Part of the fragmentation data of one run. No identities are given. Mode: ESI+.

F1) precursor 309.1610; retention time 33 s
BEGIN PEAKS
84.0795 = 5.2
129.0253 = 6.3
151.0381 = 13.5
164.0454 = 6.1
170.0663 = 4.6
173.0532 = 10.1
181.0488 = 89.4
181.0855 = 7.4
182.0517 = 12.6
187.0729 = 4.1
203.0339 = 4.8
207.0750 = 4.5
214.0306 = 5.8
214.0645 = 4.7
220.0368 = 8.2
225.0758 = 84.7
226.0794 = 12.1
231.0635 = 41.9
232.0707 = 11.2
242.0562 = 14.4
259.0586 = 5.5
260.0677 = 30.5
261.0668 = 5.2
263.0665 = 4.0
274.0439 = 6.9
275.0920 = 100.0
276.0980 = 18.0
277.0545 = 4.3
END PEAKS

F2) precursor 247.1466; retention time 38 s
BEGIN PEAKS
91.0536 = 3.8
115.0526 = 4.5
117.0674 = 5.6
118.0632 = 71.3
119.0663 = 5.7
142.0636 = 16.9
143.0711 = 26.8
144.0469 = 4.6
144.0790 = 38.3
145.0844 = 7.3
146.0587 = 100.0
147.0627 = 11.0
170.0596 = 18.3
171.0609 = 4.6
188.0704 = 36.2
189.0750 = 4.7
END PEAKS

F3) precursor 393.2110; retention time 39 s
BEGIN PEAKS
102.0499 = 1.8
110.0713 = 1.8
128.9577 = 1.8
136.0742 = 2.3
136.9892 = 2.0
139.0385 = 3.5
149.0195 = 2.2
151.9734 = 1.9
153.0125 = 2.1
186.0940 = 1.9
196.0681 = 1.9
209.0402 = 2.0
215.0760 = 2.1
223.0606 = 12.6
224.0114 = 2.0
242.9748 = 2.3
247.0544 = 1.8
249.0540 = 2.1
272.1277 = 1.8
297.9852 = 2.0
329.1796 = 2.4
353.9581 = 1.8
393.2104 = 100.0
END PEAKS

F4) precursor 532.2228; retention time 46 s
BEGIN PEAKS
207.0828 = 5.2
223.0852 = 5.3
231.0672 = 8.2
237.0891 = 5.4
239.1092 = 4.5
261.0659 = 4.8
265.0883 = 8.3
266.0996 = 4.4
275.0560 = 7.0
275.0904 = 17.4
276.0948 = 5.5
286.9270 = 4.5
287.0565 = 4.2
293.0793 = 13.3
297.0976 = 4.8
325.0990 = 4.8
325.1254 = 4.2
342.0586 = 5.1
342.0981 = 8.2
351.0994 = 6.0
427.1427 = 5.6
458.1127 = 7.6
473.0177 = 5.0
473.1017 = 14.2
473.1462 = 100.0
474.1489 = 41.4
475.1490 = 7.0
532.2214 = 6.0
END PEAKS

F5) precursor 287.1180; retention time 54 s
BEGIN PEAKS
79.0409 = 4.1
82.0643 = 4.8
91.0547 = 5.3
105.0309 = 34.4
132.0830 = 6.3
150.0932 = 28.3
161.0713 = 4.3
168.1019 = 100.0
170.0681 = 6.5
172.0876 = 20.9
173.1088 = 9.2
179.0229 = 4.5
193.0849 = 4.0
198.0611 = 9.2
198.1073 = 4.3
200.0873 = 5.9
216.0782 = 14.9
243.0835 = 15.4
263.9089 = 6.1
272.1281 = 9.9
281.9202 = 4.4
END PEAKS

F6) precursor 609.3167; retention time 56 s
BEGIN PEAKS
609.3062 = 100.0
END PEAKS

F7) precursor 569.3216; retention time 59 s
BEGIN PEAKS
187.1487 = 4.2
232.9896 = 4.6
362.0028 = 4.1
566.2809 = 5.5
569.3163 = 100.0
END PEAKS

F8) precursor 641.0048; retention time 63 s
BEGIN PEAKS
238.0862 = 4.3
312.9456 = 3.9
356.9556 = 4.9
414.9596 = 4.8
455.9641 = 5.6
458.1520 = 4.0
518.0173 = 10.6
538.0079 = 6.5
540.0032 = 6.5
541.0118 = 6.0
562.0106 = 6.2
581.9586 = 4.6
582.0137 = 17.2
602.0237 = 100.0
603.0219 = 21.8
622.0204 = 4.1
637.9667 = 8.1
END PEAKS

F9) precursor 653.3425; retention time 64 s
BEGIN PEAKS
110.0695 = 2.5
602.0399 = 3.3
622.0253 = 2.9
653.3396 = 100.0
END PEAKS

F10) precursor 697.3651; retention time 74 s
BEGIN PEAKS
319.1907 = 5.1
470.2221 = 5.2
552.1426 = 5.2
622.0314 = 15.4
697.3655 = 100.0
END PEAKS

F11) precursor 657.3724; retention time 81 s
BEGIN PEAKS
217.0068 = 2.9
339.2149 = 2.8
602.0272 = 5.2
657.3656 = 100.0
END PEAKS

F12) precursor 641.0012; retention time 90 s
BEGIN PEAKS
291.9365 = 3.7
339.2313 = 3.6
393.9669 = 3.3
455.9865 = 5.1
518.0062 = 8.1
520.0055 = 3.3
540.0042 = 8.4
562.0049 = 3.7
582.0280 = 6.1
601.9069 = 4.0
601.9395 = 6.8
602.0227 = 100.0
602.9484 = 3.6
603.0329 = 9.7
604.0388 = 5.4
637.9781 = 3.6
640.9955 = 3.1
END PEAKS

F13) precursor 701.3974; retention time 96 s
BEGIN PEAKS
301.0363 = 4.3
622.0312 = 22.2
644.0076 = 23.4
701.3936 = 100.0
END PEAKS

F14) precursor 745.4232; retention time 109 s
BEGIN PEAKS
343.0862 = 4.6
602.0115 = 4.4
622.0245 = 5.3
623.0157 = 4.4
705.9918 = 7.2
745.4215 = 100.0
END PEAKS

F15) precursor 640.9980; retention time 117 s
BEGIN PEAKS
143.0534 = 5.1
186.0874 = 5.0
268.9266 = 5.3
268.9894 = 5.9
311.9561 = 5.2
339.2285 = 5.3
444.2344 = 4.9
477.9916 = 5.1
518.0130 = 16.1
520.0081 = 8.8
538.0137 = 5.8
540.0137 = 8.3
562.0162 = 8.8
582.0203 = 13.8
602.0230 = 100.0
603.0408 = 13.7
603.1783 = 5.3
619.9691 = 5.8
622.0513 = 6.5
637.9783 = 7.4
END PEAKS

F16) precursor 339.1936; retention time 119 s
BEGIN PEAKS
136.0742 = 64.4
137.0767 = 7.1
145.0502 = 4.3
147.0396 = 4.1
164.0689 = 100.0
165.0734 = 10.3
174.0545 = 4.3
182.0779 = 10.2
218.8642 = 4.6
269.1319 = 4.5
END PEAKS

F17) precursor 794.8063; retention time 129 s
BEGIN PEAKS
110.0705 = 20.2
136.0757 = 4.4
213.0895 = 4.5
263.1387 = 100.0
264.1417 = 23.8
283.1400 = 7.0
310.1427 = 15.0
311.1360 = 18.5
350.1470 = 3.9
372.1650 = 7.0
381.2068 = 3.8
382.1729 = 5.6
395.1665 = 6.0
400.1931 = 7.3
403.1761 = 4.0
415.2143 = 6.9
421.1905 = 4.9
421.7045 = 3.9
443.1993 = 6.9
464.2129 = 7.8
492.2034 = 4.0
552.2617 = 4.7
580.2723 = 7.0
627.2802 = 3.8
655.2678 = 5.8
711.9233 = 6.1
729.9420 = 10.9
792.3411 = 8.0
END PEAKS

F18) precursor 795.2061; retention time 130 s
BEGIN PEAKS
110.0702 = 38.6
155.0836 = 6.6
166.0879 = 5.4
209.1066 = 4.8
213.0868 = 7.5
235.1183 = 6.8
263.1385 = 100.0
264.1408 = 16.9
273.1294 = 6.2
283.1360 = 5.3
310.1399 = 14.6
311.1373 = 11.4
350.1473 = 8.8
351.1470 = 4.7
367.1603 = 5.5
400.2076 = 7.5
421.1794 = 4.6
443.2090 = 5.5
464.2196 = 5.2
492.2204 = 6.1
520.2480 = 4.7
540.0047 = 5.4
602.0264 = 5.6
634.3093 = 6.1
655.2845 = 9.3
711.9260 = 6.6
729.9330 = 9.2
792.3400 = 12.1
END PEAKS

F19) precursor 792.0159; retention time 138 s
BEGIN PEAKS
110.0704 = 41.6
155.0797 = 5.5
213.0873 = 9.4
235.1268 = 5.8
263.1383 = 100.0
264.1391 = 12.7
273.1314 = 5.2
283.1442 = 8.4
310.1408 = 15.8
311.1367 = 12.7
350.1466 = 5.9
352.1276 = 5.8
367.1776 = 5.1
382.1738 = 6.0
400.1971 = 8.8
421.1838 = 5.9
443.2050 = 11.2
464.2180 = 13.6
492.2209 = 11.5
527.7438 = 9.5
528.2338 = 5.8
577.2794 = 6.3
577.7797 = 6.0
580.2521 = 5.7
615.7910 = 5.2
655.2816 = 6.9
705.3369 = 6.0
711.9291 = 5.5
END PEAKS

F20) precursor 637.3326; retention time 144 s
BEGIN PEAKS
337.1044 = 3.3
343.1681 = 29.7
344.1734 = 100.0
345.1393 = 4.2
345.1763 = 26.0
346.1788 = 2.8
468.2406 = 2.1
469.2601 = 18.9
470.2601 = 6.4
512.2471 = 11.1
513.2485 = 9.1
602.0295 = 9.5
633.8490 = 2.0
634.3370 = 4.4
END PEAKS

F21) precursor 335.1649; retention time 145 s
BEGIN PEAKS
122.0582 = 3.9
143.0815 = 4.4
171.1120 = 4.5
173.0650 = 6.2
200.1007 = 3.7
201.1344 = 7.0
205.0934 = 4.0
211.1244 = 3.6
212.1058 = 8.1
213.1030 = 10.0
214.1231 = 8.3
215.0852 = 3.5
226.0774 = 14.6
228.0889 = 3.5
229.0974 = 7.0
229.1332 = 34.4
230.1099 = 3.8
240.0885 = 7.7
241.0959 = 14.2
242.0974 = 4.9
255.1173 = 4.6
257.1290 = 100.0
258.1334 = 14.7
275.1404 = 4.6
283.1094 = 8.3
285.1225 = 6.1
311.1845 = 4.2
333.1496 = 4.1
END PEAKS

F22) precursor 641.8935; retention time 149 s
BEGIN PEAKS
133.0839 = 8.1
136.0732 = 4.5
171.0463 = 4.3
173.0751 = 5.1
177.1099 = 10.9
243.1191 = 6.0
257.1234 = 4.6
261.1364 = 9.5
262.1312 = 5.6
283.1424 = 4.4
305.1559 = 11.2
349.1832 = 5.7
365.1487 = 5.5
393.2094 = 6.9
393.9641 = 6.5
437.2275 = 6.5
438.2397 = 4.6
453.9955 = 4.2
455.9698 = 4.3
456.0953 = 4.6
481.2521 = 10.9
518.0020 = 8.1
525.2836 = 8.7
582.0294 = 6.5
582.9992 = 7.2
602.0220 = 100.0
603.0217 = 9.3
619.9600 = 5.0
END PEAKS

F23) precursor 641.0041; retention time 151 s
BEGIN PEAKS
120.0788 = 8.9
133.0849 = 9.8
151.0959 = 6.2
177.1149 = 7.0
217.1384 = 6.7
245.0729 = 7.9
282.1630 = 5.7
393.2201 = 8.7
393.9697 = 9.1
455.9885 = 8.6
477.9875 = 6.2
518.0095 = 18.5
540.0078 = 13.6
542.0013 = 10.7
562.0165 = 6.2
582.0209 = 17.4
601.9203 = 7.4
602.0263 = 100.0
603.0256 = 12.4
619.9582 = 8.4
622.0197 = 6.2
624.0358 = 5.3
637.9636 = 5.7
END PEAKS

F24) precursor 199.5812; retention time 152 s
BEGIN PEAKS
113.1060 = 56.0
114.1114 = 13.5
128.9520 = 12.7
139.0540 = 100.0
140.0565 = 15.2
155.0693 = 13.2
166.0659 = 12.4
174.9653 = 16.3
177.0596 = 55.8
178.0685 = 28.1
179.0747 = 17.4
183.0232 = 89.2
184.0318 = 53.7
185.0200 = 15.1
196.0774 = 23.8
END PEAKS

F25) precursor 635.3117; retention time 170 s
BEGIN PEAKS
102.0548 = 4.3
159.0914 = 6.6
196.0702 = 5.2
255.2108 = 4.7
311.2018 = 4.2
331.1149 = 5.3
343.0840 = 5.1
343.1372 = 24.5
344.1323 = 4.9
379.1315 = 6.1
492.2074 = 4.5
510.2202 = 100.0
511.2256 = 30.5
512.2294 = 4.8
622.0316 = 6.2
635.3083 = 21.2
END PEAKS

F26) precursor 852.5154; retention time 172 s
BEGIN PEAKS
201.1180 = 0.5
415.2109 = 0.6
644.0059 = 0.7
850.4982 = 0.6
852.5083 = 100.0
END PEAKS

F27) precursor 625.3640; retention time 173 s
BEGIN PEAKS
344.1722 = 3.2
393.9718 = 3.8
413.9772 = 2.4
415.9724 = 2.2
455.9889 = 2.7
468.2498 = 7.4
469.2525 = 2.7
475.9940 = 4.2
477.9906 = 6.6
540.0068 = 14.1
541.0092 = 4.1
558.0169 = 5.2
593.3340 = 4.0
622.0291 = 100.0
623.0322 = 30.9
END PEAKS

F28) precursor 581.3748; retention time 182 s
BEGIN PEAKS
113.0590 = 3.9
120.0805 = 3.2
126.0893 = 4.7
150.0968 = 5.2
152.1040 = 9.6
166.0827 = 3.6
180.1019 = 12.3
278.0614 = 3.0
327.1177 = 3.1
331.2015 = 27.6
332.2032 = 10.2
333.2122 = 5.3
456.2835 = 100.0
457.2883 = 29.2
458.2892 = 10.3
579.3426 = 3.6
END PEAKS

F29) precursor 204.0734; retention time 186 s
BEGIN PEAKS
126.0468 = 29.4
139.0517 = 64.4
140.0515 = 26.1
152.0620 = 33.7
161.0139 = 44.0
166.0636 = 97.1
167.0709 = 100.0
168.0566 = 57.7
169.0578 = 18.9
170.0598 = 28.7
173.0139 = 30.9
175.0061 = 22.0
182.0587 = 21.1
188.0460 = 22.3
194.0575 = 42.1
196.0466 = 20.3
200.0276 = 56.7
201.0270 = 22.0
END PEAKS

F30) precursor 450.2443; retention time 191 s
BEGIN PEAKS
126.0892 = 2.9
161.1306 = 2.1
164.0705 = 3.6
250.1085 = 4.9
251.1139 = 4.3
256.2108 = 2.3
265.1328 = 2.5
273.2126 = 2.9
307.1454 = 2.1
310.1297 = 9.2
325.1530 = 100.0
326.1582 = 16.7
327.1605 = 2.4
429.3185 = 6.4
430.3294 = 18.2
431.3322 = 5.0
END PEAKS

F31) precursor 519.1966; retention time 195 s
BEGIN PEAKS
95.0861 = 2.7
104.0522 = 2.7
107.0479 = 6.6
119.0452 = 2.9
180.1016 = 4.2
201.0906 = 3.6
201.1170 = 4.5
207.0581 = 2.9
234.0516 = 2.8
241.0591 = 2.6
252.1082 = 2.9
253.1177 = 2.7
262.1169 = 4.1
264.1063 = 3.6
282.1487 = 2.7
316.1404 = 3.2
367.1409 = 5.4
368.1561 = 2.9
371.1416 = 4.0
374.1825 = 3.3
400.1532 = 6.0
413.1534 = 4.7
473.1839 = 21.3
474.1892 = 11.9
519.1908 = 100.0
END PEAKS

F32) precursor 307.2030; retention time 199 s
BEGIN PEAKS
105.0690 = 3.0
108.0819 = 6.8
122.0942 = 71.3
123.0979 = 4.3
126.0881 = 6.3
136.1139 = 8.0
147.0809 = 2.0
164.1063 = 10.8
165.0946 = 4.1
180.1014 = 4.7
182.1164 = 100.0
183.1220 = 10.5
247.1807 = 16.5
248.1796 = 3.6
END PEAKS

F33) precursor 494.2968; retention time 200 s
BEGIN PEAKS
81.0321 = 5.7
162.1353 = 7.3
210.1120 = 7.2
217.0973 = 6.2
229.0900 = 9.2
274.2290 = 8.8
275.2282 = 5.8
317.2435 = 5.8
368.3295 = 7.1
372.2100 = 6.5
396.3271 = 22.2
397.3247 = 5.5
402.3030 = 6.4
414.3374 = 100.0
415.3391 = 27.4
449.1385 = 5.2
END PEAKS

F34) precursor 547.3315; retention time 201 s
BEGIN PEAKS
126.0912 = 3.4
180.0991 = 2.9
225.1360 = 6.4
239.1532 = 3.2
255.1468 = 3.8
271.1422 = 8.1
272.1519 = 30.1
273.1570 = 6.4
283.1479 = 2.1
297.1581 = 34.9
298.1674 = 100.0
299.1723 = 22.1
379.1965 = 2.2
420.2265 = 3.2
422.2439 = 54.8
423.2474 = 21.2
424.2494 = 4.4
547.3252 = 37.9
END PEAKS

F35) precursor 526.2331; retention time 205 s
BEGIN PEAKS
107.0442 = 6.6
120.0602 = 6.0
120.0832 = 13.4
130.0871 = 7.6
144.0780 = 10.7
152.0900 = 6.2
161.1346 = 5.6
169.0824 = 7.5
170.0570 = 7.4
175.0775 = 6.8
217.1314 = 22.3
219.1491 = 7.0
227.1000 = 22.5
245.1313 = 12.4
246.0725 = 6.6
247.1528 = 9.0
250.1299 = 7.0
251.1220 = 12.1
261.0999 = 8.8
289.0970 = 7.9
291.1380 = 10.5
299.0948 = 6.1
301.1532 = 6.7
326.1698 = 6.3
367.1423 = 100.0
368.1474 = 35.7
395.1495 = 7.7
526.2343 = 58.4
END PEAKS

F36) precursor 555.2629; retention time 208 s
BEGIN PEAKS
163.0359 = 4.3
165.0552 = 4.4
197.0590 = 4.5
205.0881 = 7.7
213.1125 = 5.1
213.1348 = 11.0
228.0931 = 6.4
255.1051 = 5.5
257.1258 = 8.5
265.1303 = 5.9
285.0872 = 4.9
285.1349 = 6.6
302.1135 = 4.7
324.6634 = 4.8
351.1535 = 4.3
374.1729 = 5.7
404.2045 = 4.5
410.2077 = 4.9
446.1732 = 5.2
473.0878 = 6.5
482.2321 = 4.6
495.2393 = 5.7
495.2616 = 6.9
496.2375 = 9.7
511.2668 = 5.0
553.2384 = 7.3
555.2620 = 100.0
END PEAKS

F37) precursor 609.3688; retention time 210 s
BEGIN PEAKS
123.0479 = 3.8
142.9370 = 4.9
166.0862 = 4.0
180.1008 = 20.5
181.1050 = 11.0
259.1812 = 3.7
271.2025 = 3.9
272.9945 = 4.5
299.1371 = 3.7
303.1865 = 5.3
331.1642 = 5.2
344.1150 = 3.6
355.0703 = 5.0
358.1882 = 8.9
359.1957 = 93.0
360.1919 = 16.7
361.2009 = 4.7
394.1570 = 4.1
412.2625 = 3.9
482.1530 = 10.6
483.1420 = 5.8
484.1542 = 4.5
484.2798 = 100.0
485.2007 = 5.9
485.2766 = 42.1
486.2871 = 5.1
609.3605 = 82.3
END PEAKS

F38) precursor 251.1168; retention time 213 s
BEGIN PEAKS
134.0438 = 50.5
146.0432 = 6.3
149.9952 = 5.5
152.0061 = 5.7
152.0537 = 11.2
165.0203 = 24.9
167.0291 = 11.6
182.0476 = 100.0
183.0548 = 6.5
184.0381 = 10.1
194.0433 = 10.2
203.9373 = 10.8
END PEAKS

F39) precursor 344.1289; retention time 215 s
BEGIN PEAKS
151.0417 = 8.0
151.0980 = 6.9
152.0148 = 6.0
158.1008 = 5.9
163.0216 = 7.8
165.0656 = 17.0
166.0766 = 24.8
167.0839 = 8.1
187.0210 = 6.5
193.0854 = 6.9
194.0943 = 26.4
201.0453 = 100.0
202.0499 = 18.8
203.0424 = 12.5
214.0507 = 6.6
218.0281 = 10.8
255.0997 = 5.2
260.0406 = 10.1
344.1295 = 37.1
END PEAKS

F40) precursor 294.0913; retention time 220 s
BEGIN PEAKS
115.0550 = 10.5
116.0625 = 18.6
131.0704 = 4.9
140.0524 = 7.0
145.0530 = 8.9
146.0607 = 5.1
149.0149 = 85.1
150.0182 = 13.8
151.0145 = 22.3
156.0800 = 9.4
158.0626 = 4.9
162.0718 = 4.9
164.0242 = 8.7
177.0139 = 11.2
179.0073 = 13.4
184.0772 = 14.3
185.0802 = 18.2
188.0718 = 6.2
190.9498 = 5.0
200.1416 = 6.3
213.0751 = 5.8
218.8495 = 5.0
220.0515 = 100.0
221.0542 = 13.8
222.0504 = 31.5
248.0490 = 13.7
250.0432 = 7.7
END PEAKS

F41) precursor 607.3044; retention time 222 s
BEGIN PEAKS
148.0726 = 19.9
166.0841 = 18.2
180.0983 = 6.2
202.0829 = 11.2
281.1670 = 6.2
303.1515 = 5.4
315.0522 = 15.5
315.1689 = 11.2
321.1581 = 28.7
322.1264 = 6.0
322.1634 = 44.7
323.1711 = 23.9
328.1720 = 5.7
402.2447 = 8.9
403.2613 = 5.4
446.2466 = 52.3
447.2462 = 50.0
448.2577 = 45.3
449.2532 = 9.9
462.2122 = 6.9
480.1283 = 43.2
481.1326 = 15.0
482.1318 = 8.2
527.3392 = 6.3
571.3286 = 100.0
572.3301 = 36.2
587.2955 = 6.4
588.2855 = 5.9
END PEAKS

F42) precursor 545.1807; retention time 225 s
BEGIN PEAKS
109.0625 = 5.8
133.0661 = 7.3
180.1099 = 7.1
185.1229 = 4.9
209.0797 = 6.0
210.0754 = 5.2
257.0427 = 7.2
259.1244 = 5.1
269.0457 = 12.3
285.1624 = 8.6
293.1873 = 5.8
299.1731 = 46.0
300.1832 = 100.0
377.0950 = 15.3
389.1052 = 32.4
390.1113 = 11.5
422.2322 = 5.4
424.2621 = 16.4
425.2614 = 12.8
485.1936 = 5.0
508.1876 = 5.4
509.1700 = 26.8
509.9245 = 5.2
510.1656 = 16.5
527.1715 = 23.4
528.1721 = 5.8
543.3234 = 7.3
545.1807 = 29.3
END PEAKS

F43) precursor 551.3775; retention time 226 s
BEGIN PEAKS
299.1775 = 8.7
300.1837 = 16.0
301.1913 = 54.0
302.1947 = 10.2
424.2633 = 2.3
425.2651 = 2.1
426.2758 = 100.0
427.2800 = 30.2
428.2849 = 4.2
549.3483 = 2.6
END PEAKS

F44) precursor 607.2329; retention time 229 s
BEGIN PEAKS
118.0848 = 2.2
150.0927 = 2.4
168.1021 = 11.2
180.1013 = 9.5
293.1830 = 6.4
299.1411 = 6.1
301.1575 = 5.3
315.0510 = 100.0
316.0553 = 19.7
317.0609 = 3.6
348.2098 = 2.8
392.1973 = 2.2
405.1991 = 2.2
421.2458 = 2.3
464.2203 = 13.3
465.2276 = 12.7
466.2281 = 4.8
480.1258 = 2.5
589.3066 = 5.9
590.3038 = 4.0
END PEAKS

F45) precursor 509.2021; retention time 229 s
BEGIN PEAKS
133.0626 = 32.2
153.0571 = 12.0
156.0780 = 6.2
165.0547 = 100.0
166.0587 = 9.1
180.0812 = 4.9
180.1038 = 8.3
187.1535 = 4.7
188.0761 = 5.1
208.9531 = 5.1
209.1489 = 4.3
230.9492 = 5.6
232.1028 = 7.9
251.0774 = 4.6
273.2249 = 7.2
285.0764 = 5.9
285.1122 = 38.8
286.1134 = 8.2
303.1241 = 14.6
304.1233 = 5.6
335.0886 = 4.9
345.1553 = 4.7
428.3278 = 5.7
430.3355 = 22.0
452.3193 = 11.6
END PEAKS

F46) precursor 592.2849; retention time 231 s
BEGIN PEAKS
120.0801 = 9.0
163.0758 = 7.4
172.0805 = 6.5
180.0988 = 8.7
215.1061 = 5.6
255.1022 = 6.5
299.1396 = 12.9
299.1758 = 11.2
300.1397 = 7.6
343.1621 = 7.2
345.1817 = 11.8
404.1714 = 6.1
406.2105 = 6.4
420.2291 = 6.4
421.2414 = 15.5
422.2358 = 9.1
430.3332 = 27.2
431.3295 = 6.1
452.3142 = 12.9
453.3093 = 9.4
466.1967 = 8.9
466.2365 = 42.5
467.2439 = 10.4
469.2476 = 7.3
470.2663 = 5.9
512.3400 = 100.0
513.3400 = 37.4
532.2805 = 8.2
END PEAKS

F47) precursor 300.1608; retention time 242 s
BEGIN PEAKS
87.0389 = 5.5
103.0561 = 17.4
112.0749 = 12.1
115.0485 = 5.9
131.0508 = 13.2
141.0697 = 72.8
141.1076 = 10.0
142.0789 = 11.6
148.0730 = 6.3
149.0624 = 12.1
168.0574 = 11.2
169.0653 = 100.0
170.0703 = 16.4
173.0620 = 6.0
187.0749 = 26.2
197.0619 = 34.3
201.0613 = 5.4
215.0718 = 29.7
215.9603 = 9.1
216.0855 = 5.2
243.1554 = 6.3
END PEAKS

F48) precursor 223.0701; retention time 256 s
BEGIN PEAKS
118.9964 = 12.6
158.9962 = 11.5
169.0348 = 19.9
175.9841 = 12.2
191.0009 = 100.0
192.0063 = 12.8
207.0303 = 37.8
208.0338 = 16.7
209.0119 = 59.4
210.0113 = 23.4
END PEAKS

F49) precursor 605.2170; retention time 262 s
BEGIN PEAKS
126.0903 = 2.9
130.0878 = 2.4
299.1396 = 2.2
315.0462 = 19.3
406.0870 = 9.3
478.1187 = 3.2
478.2193 = 3.5
479.1216 = 10.5
480.1265 = 100.0
480.2538 = 3.0
481.1284 = 20.3
482.0895 = 2.3
482.1332 = 7.3
605.2081 = 3.7
END PEAKS

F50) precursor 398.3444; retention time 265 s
BEGIN PEAKS
98.0938 = 0.9
398.3407 = 100.0
END PEAKS

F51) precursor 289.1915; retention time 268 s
BEGIN PEAKS
121.1004 = 5.3
122.0969 = 6.1
134.0846 = 5.2
198.0783 = 9.7
199.0851 = 71.4
200.0918 = 12.4
211.0989 = 10.3
213.1035 = 28.3
214.1071 = 15.9
214.1565 = 6.8
215.1208 = 12.0
227.1185 = 27.2
228.1253 = 71.5
229.1344 = 23.9
230.1353 = 7.2
231.1444 = 10.6
242.1241 = 9.0
242.1416 = 11.2
243.1484 = 100.0
244.1522 = 18.7
245.1337 = 8.9
257.1637 = 28.2
258.1730 = 99.3
259.1451 = 29.6
259.1744 = 13.4
260.1498 = 8.2
274.1638 = 8.4
289.1945 = 9.8
END PEAKS

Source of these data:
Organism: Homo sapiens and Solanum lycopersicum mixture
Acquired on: maXis
Material: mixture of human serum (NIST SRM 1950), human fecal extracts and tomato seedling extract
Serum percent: 50
Extract: 70/30 methanol/water, SPE Oasis HLB
Title: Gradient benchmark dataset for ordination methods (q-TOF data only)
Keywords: Non targeted LC-MS/MS, metabolomics, Benchmarking dataset, Gradient benchmarking dataset, Pyramid benchmarking dataset
MassIVE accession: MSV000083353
